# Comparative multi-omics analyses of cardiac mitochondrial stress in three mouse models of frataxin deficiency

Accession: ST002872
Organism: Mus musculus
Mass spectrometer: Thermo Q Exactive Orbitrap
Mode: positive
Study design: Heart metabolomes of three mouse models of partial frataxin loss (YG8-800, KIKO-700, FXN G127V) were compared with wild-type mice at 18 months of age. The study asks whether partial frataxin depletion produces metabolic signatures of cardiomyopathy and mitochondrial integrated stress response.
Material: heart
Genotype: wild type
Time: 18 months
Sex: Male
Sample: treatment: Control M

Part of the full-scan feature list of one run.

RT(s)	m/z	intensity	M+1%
11	181.015	1.3e5	-
23	273.167	9.5e4	-
24	215.125	5.1e4	-
35	301.162	3.0e4	-
47	114.062	3.8e4	-
47	202.969	3.1e4	-
53	277.922	3.0e4	-
60	83.063	3.6e4	-
61	152.022	5.7e4	-
61	114.070	4.3e4	-
82	114.063	3.5e4	-
82	366.949	3.2e4	-
85	114.062	3.9e4	-
90	146.165	2.7e4	-
93	250.903	3.1e4	-
97	268.998	2.1e5	-
97	351.002	4.8e4	-
97	433.005	3.5e4	-
103	80.948	4.8e4	-
107	721.507	6.0e4	-
107	656.226	5.1e4	-
107	582.208	5.1e4	54
108	680.481	2.0e5	45
108	708.513	1.8e5	49
108	663.454	1.2e5	-
108	850.251	4.2e4	80
108	223.064	3.4e4	-
110	790.589	2.8e5	41
110	848.631	2.7e5	52
110	628.195	1.6e5	55
110	682.363	1.2e5	36
110	610.184	1.1e5	48
110	536.166	1.1e5	44
110	702.214	1.1e5	60
110	491.374	1.1e5	52
110	462.353	1.1e5	59
110	664.460	1.0e5	34
110	637.305	8.5e4	39
110	371.101	7.7e4	-
110	776.232	6.9e4	75
110	463.131	6.5e4	-
110	964.714	5.5e4	-
110	520.395	4.0e4	-
110	741.479	3.7e4	-
110	190.072	2.7e4	-
111	674.505	3.8e5	38
111	732.547	3.4e5	36
111	449.349	2.7e5	30
111	554.176	1.8e5	45
111	906.673	1.6e5	54
111	480.157	1.1e5	29
111	684.203	1.0e5	-
111	620.437	8.1e4	-
111	576.411	7.4e4	-
111	685.204	7.3e4	57
111	463.365	6.0e4	-
111	532.385	5.9e4	-
111	752.516	4.8e4	-
111	719.467	4.7e4	70
111	695.358	4.7e4	-
111	713.448	4.3e4	-
111	445.120	3.7e4	-
111	763.493	3.7e4	-
111	675.440	3.5e4	-
111	614.447	3.4e4	-
112	540.411	1.2e5	36
112	542.390	9.1e4	-
112	691.435	5.7e4	-
112	669.421	4.9e4	61
112	369.085	4.9e4	-
112	647.409	4.9e4	-
112	735.461	4.7e4	58
112	697.453	4.4e4	82
112	505.411	4.2e4	-
112	757.475	3.3e4	-
112	598.452	3.2e4	-
113	482.369	2.0e5	30
113	770.668	1.2e5	46
113	796.572	8.6e4	58
113	392.254	8.4e4	-
113	556.406	5.5e4	-
113	488.359	4.8e4	-
113	625.396	4.2e4	-
113	579.351	3.7e4	-
113	586.452	3.5e4	-
113	653.427	2.9e4	-
115	768.538	2.8e5	46
115	398.241	2.1e5	-
115	498.364	1.4e5	31
115	563.377	1.4e5	29
115	484.347	7.4e4	-
115	409.281	6.2e4	-
115	742.637	5.3e4	-
115	544.406	4.4e4	-
115	426.305	4.1e4	-
115	708.488	3.9e4	-
115	751.511	3.9e4	-
115	437.312	3.7e4	-
115	773.493	3.5e4	-
115	621.418	3.4e4	-
